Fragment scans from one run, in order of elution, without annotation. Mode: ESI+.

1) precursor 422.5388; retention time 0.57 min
98.9770	21
112.9911	18
131.0018	71
149.0123	100
167.0232	31
203.0224	17
221.0340	18

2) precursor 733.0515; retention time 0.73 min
115.0361	10
131.0016	12
149.0132	11
167.0233	5
377.0139	11
622.0311	29
644.0123	100
645.0274	6

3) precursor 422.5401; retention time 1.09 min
112.9900	21
131.0005	90
149.0124	100
167.0238	44

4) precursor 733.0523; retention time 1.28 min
115.0365	6
131.0023	11
149.0113	11
167.0203	6
377.0211	30
602.0266	7
622.0332	33
644.0150	100
645.0164	17

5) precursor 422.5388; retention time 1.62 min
131.0011	38
149.0126	100
167.0210	26
306.4931	19
307.4922	22
327.4960	16
337.4974	15
376.5172	19

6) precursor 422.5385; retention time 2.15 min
131.0035	67
149.0112	100
167.0224	39
276.4841	26
297.4875	33
376.5154	45

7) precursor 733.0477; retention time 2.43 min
115.0368	13
130.9939	9
149.0119	31
167.0241	14
377.0129	19
622.0244	49
623.0275	10
644.0117	100
645.0107	7

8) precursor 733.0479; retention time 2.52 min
115.0346	10
131.0002	26
149.0127	26
167.0230	8
377.0157	28
602.0235	7
622.0336	43
623.0353	11
644.0115	100

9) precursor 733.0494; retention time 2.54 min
115.0378	7
131.0003	17
149.0106	26
167.0208	6
377.0180	33
602.0234	6
622.0350	57
623.0363	11
644.0112	100
645.0109	10

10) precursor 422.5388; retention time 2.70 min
131.0019	56
134.9979	28
149.0108	100
167.0194	28
191.0223	17
277.0591	28
415.9765	18

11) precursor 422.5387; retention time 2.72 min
112.9921	21
131.0012	55
149.0122	100
167.0193	36
221.0347	17
331.9564	19
393.9691	16

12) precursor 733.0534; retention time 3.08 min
98.9750	6
131.0025	7
149.0122	21
167.0186	18
377.0130	20
602.0289	7
622.0292	61
644.0072	100
645.0145	10

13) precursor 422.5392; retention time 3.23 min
98.9727	17
131.0008	100
134.9973	15
149.0116	98
167.0215	45
233.0331	15
413.9751	17

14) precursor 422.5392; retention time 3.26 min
131.0025	100
132.0036	16
134.9962	17
149.0122	84
167.0239	57
395.9653	14

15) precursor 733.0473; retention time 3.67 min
115.0369	15
131.0035	18
149.0135	25
167.0226	16
377.0171	16
602.0239	11
622.0291	65
644.0087	100
645.0140	13

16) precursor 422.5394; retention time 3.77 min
116.9848	18
131.0018	100
149.0123	90
167.0252	38
331.9544	19
393.9602	18

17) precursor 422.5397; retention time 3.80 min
112.9917	11
131.0027	53
149.0119	100
167.0231	38
203.0251	9
221.0334	11
277.0635	9
393.9689	12

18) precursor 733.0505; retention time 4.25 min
115.0338	12
131.0012	24
149.0110	21
167.0218	26
377.0168	50
622.0239	89
644.0094	100
645.0151	13

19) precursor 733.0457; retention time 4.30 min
115.0390	11
131.0022	14
149.0141	15
167.0259	14
377.0176	27
602.0333	16
622.0293	52
623.0281	13
644.0119	100
645.0092	12

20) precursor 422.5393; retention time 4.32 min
98.9750	20
112.9904	29
131.0019	100
149.0125	98
167.0189	20
191.0217	17
393.9696	22
413.9746	17

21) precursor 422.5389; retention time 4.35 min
112.9923	11
131.0004	57
149.0117	100
167.0232	39
168.0226	13
277.0567	10
393.9693	10
413.9672	9
415.9695	12

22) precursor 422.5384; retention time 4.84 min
131.0018	100
149.0115	95
167.0226	47
292.9244	15
331.9464	24

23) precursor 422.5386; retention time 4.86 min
131.0016	99
149.0109	100
167.0197	38
221.0408	15

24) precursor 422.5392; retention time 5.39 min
100.9896	28
112.9907	16
131.0031	56
149.0128	100
167.0244	70
393.9742	18
415.9709	20

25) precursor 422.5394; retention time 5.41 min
131.0016	87
149.0108	100
167.0243	40
297.4879	20
298.4811	19
307.4920	20
317.4923	22
338.5016	15
376.5174	22
385.5167	21

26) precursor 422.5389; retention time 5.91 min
131.0011	100
134.9997	17
149.0121	72
167.0231	48

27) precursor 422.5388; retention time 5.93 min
119.0031	15
131.0009	100
149.0109	74
166.9763	17
167.0199	41
331.9548	18

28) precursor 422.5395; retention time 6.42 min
98.9731	17
131.0025	92
149.0110	100
167.0204	69
296.9890	17

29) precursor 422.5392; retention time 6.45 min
131.0009	100
149.0143	93
151.0085	15
167.0220	22

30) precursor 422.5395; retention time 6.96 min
112.9885	17
131.0007	36
149.0114	100
167.0225	27
415.9758	17

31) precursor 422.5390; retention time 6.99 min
131.0005	47
149.0108	100
167.0207	51
351.9595	20

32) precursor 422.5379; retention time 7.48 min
98.9749	17
112.9911	22
131.0007	97
149.0107	100
167.0225	67
331.9514	18

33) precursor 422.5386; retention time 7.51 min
112.9890	18
116.9852	23
131.0017	90
149.0126	100
167.0215	26

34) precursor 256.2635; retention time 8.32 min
88.0756	10
102.0932	8
131.0008	22
149.0118	19
150.0142	5
167.0222	10
256.2643	100

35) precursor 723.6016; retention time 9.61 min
723.5995	100

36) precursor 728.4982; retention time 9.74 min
175.1313	4
203.0520	4
337.1086	4
728.4968	100

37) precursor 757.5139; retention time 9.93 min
117.0888	4
389.2504	4
755.4532	5
757.5201	100

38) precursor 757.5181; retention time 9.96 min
184.0732	3
755.4547	4
757.5175	100

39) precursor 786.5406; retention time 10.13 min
184.0731	10
203.0543	2
284.8030	3
313.2060	3
337.1069	3
389.2544	3
505.3319	2
563.3828	3
621.4195	3
679.4515	3
786.5367	100

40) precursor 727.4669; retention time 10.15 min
704.4684	6
725.1589	6
727.4692	100

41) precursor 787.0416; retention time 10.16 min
184.0739	9
203.0540	4
233.1731	5
679.4630	4
785.5316	26
787.0380	100

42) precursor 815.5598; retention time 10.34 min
117.0921	3
186.1252	4
203.0552	5
389.2503	3
505.3343	3
563.3732	5
621.4180	3
679.4561	3
680.4606	4
737.5032	4
815.5588	100

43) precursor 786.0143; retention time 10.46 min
184.0697	6
190.9020	5
341.1971	4
475.2838	4
533.3436	4
591.3719	7
762.5205	4
763.0071	10
786.0148	100

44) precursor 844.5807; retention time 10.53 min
117.0883	3
175.1340	3
186.1256	3
190.9016	3
284.8150	3
337.1048	3
389.2462	4
447.2821	3
505.3310	5
563.3799	4
621.4242	3
679.4528	3
737.5118	3
844.5803	100

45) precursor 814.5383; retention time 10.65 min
200.1192	5
203.0461	6
475.2875	7
533.3382	8
591.3787	6
649.4065	9
814.5348	100

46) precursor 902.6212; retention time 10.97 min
117.0891	3
157.1041	3
186.1208	4
203.0527	3
231.0834	4
389.2593	2
447.2831	3
505.3415	4
563.3813	3
621.4064	4
679.4634	3
737.5042	3
795.5336	3
902.6203	100

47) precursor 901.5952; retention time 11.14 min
190.9024	5
203.0613	4
203.1260	4
229.1471	3
231.0881	3
258.1659	2
337.1045	2
417.2480	6
475.2956	4
533.3313	4
591.3703	5
649.4075	5
650.4100	3
707.4592	4
708.4568	3
765.4951	5
899.1171	6
901.5950	100

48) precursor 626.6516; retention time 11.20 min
393.9810	4
409.2747	6
477.0003	5
477.9920	6
478.9912	6
539.9975	4
541.0101	9
542.0161	7
559.0223	6
560.0165	4
622.0230	5
623.0311	100
623.3690	6
624.0360	65
624.3682	5
625.0353	7

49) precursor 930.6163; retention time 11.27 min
157.1225	3
200.1205	4
203.0549	2
258.1639	3
359.2047	3
417.2558	4
475.2918	8
533.3298	3
591.3744	5
621.4110	2
649.4111	5
707.4601	5
708.4634	3
765.4796	4
823.5408	3
928.1282	3
928.6478	3
930.6162	100

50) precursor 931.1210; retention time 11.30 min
87.0440	2
157.1228	2
190.8984	2
200.1193	3
337.1097	2
417.2473	3
475.2820	4
533.3260	3
591.3732	3
649.4135	5
707.4610	4
765.4965	3
823.5403	3
824.5381	3
928.1411	4
928.6458	5
929.1411	3
931.1213	100

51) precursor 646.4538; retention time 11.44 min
203.0552	56
313.1969	60
337.1023	100
533.3201	47
563.3837	44
621.4227	49
622.4172	67

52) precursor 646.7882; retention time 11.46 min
184.9772	41
207.0231	52
268.8203	47
313.2038	52
337.1052	100
351.2239	63
389.2513	69
409.7656	46
429.2879	42
467.8188	40
475.2888	51
621.4115	70
632.0956	71
632.7557	40

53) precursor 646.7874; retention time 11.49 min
117.0902	43
337.1186	100
389.2461	52
409.2703	67
447.2894	50
505.3362	49
563.3791	49
621.4257	44
632.4178	58
643.6205	45

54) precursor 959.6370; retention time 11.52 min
87.0440	3
206.1455	3
417.2471	3
475.2904	5
533.3321	4
591.3700	3
649.3854	3
707.4574	5
708.4586	4
765.4940	5
766.5059	5
823.5476	4
881.5843	3
882.5786	4
939.6127	3
957.1681	3
957.6699	8
959.6370	100

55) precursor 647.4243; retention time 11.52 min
157.1055	8
203.0524	12
207.0250	13
337.1040	21
389.2570	11
438.2772	11
452.2845	8
632.7590	12
645.5671	11
647.4249	100

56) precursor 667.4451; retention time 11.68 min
184.9800	4
200.1217	3
226.9572	2
371.2335	2
380.2482	2
414.2620	3
438.3010	2
447.2886	4
467.3096	2
467.8153	2
533.3289	5
563.3676	3
651.4357	6
667.4468	100

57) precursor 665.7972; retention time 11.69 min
87.0429	49
117.0915	62
135.0054	67
136.0622	58
158.9650	64
190.9082	51
207.0232	100
447.2943	81
452.2760	67
495.3225	51
496.3272	60
505.3297	68
533.3324	59
536.5775	49
651.4352	76
651.7836	78
652.0893	58
663.4672	68

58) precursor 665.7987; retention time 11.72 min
87.0468	66
132.9843	58
136.0625	74
158.9672	87
175.1371	66
207.0234	100
226.9543	59
284.8141	80
389.2376	64
417.2469	65
438.2823	72
438.7836	71
533.3286	61
536.5775	64
583.3840	77
621.4163	61
651.4268	64
651.7609	58

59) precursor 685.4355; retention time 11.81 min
685.2394	1
685.4360	100

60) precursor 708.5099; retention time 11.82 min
203.0515	13
207.0227	8
439.2060	9
495.2668	65
496.2750	15
551.3303	93
552.3319	41
553.3428	7
607.3906	91
608.3901	38
609.4017	8
663.4548	100
664.4540	51
665.4622	11
705.4677	4
705.7963	3
708.5079	6

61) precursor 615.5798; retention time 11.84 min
207.0215	4
208.0283	2
615.5792	100

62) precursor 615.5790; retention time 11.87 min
132.9865	1
184.9791	1
207.0235	2
337.1033	2
615.5793	100

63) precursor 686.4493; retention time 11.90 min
184.9810	4
207.0263	8
452.2892	3
475.2856	3
481.3069	4
510.3171	5
568.3679	4
591.3734	5
670.7850	5
671.1163	3
671.4648	4
686.4489	100

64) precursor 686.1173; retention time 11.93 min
108.0851	4
132.9880	5
207.0211	5
417.2470	4
438.2945	4
452.2917	5
472.2988	4
475.2832	6
510.3202	4
533.3312	6
670.8021	4
671.1211	8
671.4566	4
683.4345	7
684.4515	4
686.1182	100

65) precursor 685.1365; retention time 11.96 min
175.1331	44
207.0228	100
417.2463	33
533.3354	36
539.3465	38
559.5201	61
649.4149	51
670.7802	59
671.1273	47
679.4343	31
683.4569	72

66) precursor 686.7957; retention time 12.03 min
135.0040	4
207.0213	7
438.2818	5
467.3116	4
467.8065	4
481.3058	5
496.3384	5
533.3369	4
554.3658	4
686.7983	100

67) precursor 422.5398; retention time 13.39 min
56.9692	10
98.9753	10
112.9933	10
131.0002	95
149.0133	100
167.0227	64
226.8889	9
278.9305	9
292.9297	9
308.9913	9
393.9664	13
413.9838	10

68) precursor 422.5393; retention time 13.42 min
98.9766	7
100.9898	7
112.9908	12
131.0010	59
149.0120	100
151.0097	8
164.9849	7
167.0218	43
289.9480	7
329.9620	7
331.9537	9
371.9585	8
373.9736	7
377.0147	13
393.9681	12

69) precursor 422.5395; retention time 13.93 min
112.9910	28
131.0018	95
148.9745	26
149.0113	100
167.0235	93
393.9657	26

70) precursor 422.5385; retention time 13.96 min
131.0017	70
149.0104	100
167.0232	72
288.4840	19
307.4932	41
317.5016	33
328.4944	18
376.5141	27

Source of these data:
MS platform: maXis
Method: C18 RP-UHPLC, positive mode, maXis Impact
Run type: blank
Data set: GFOP - Food - Plate3 fermentedLQ
Accession: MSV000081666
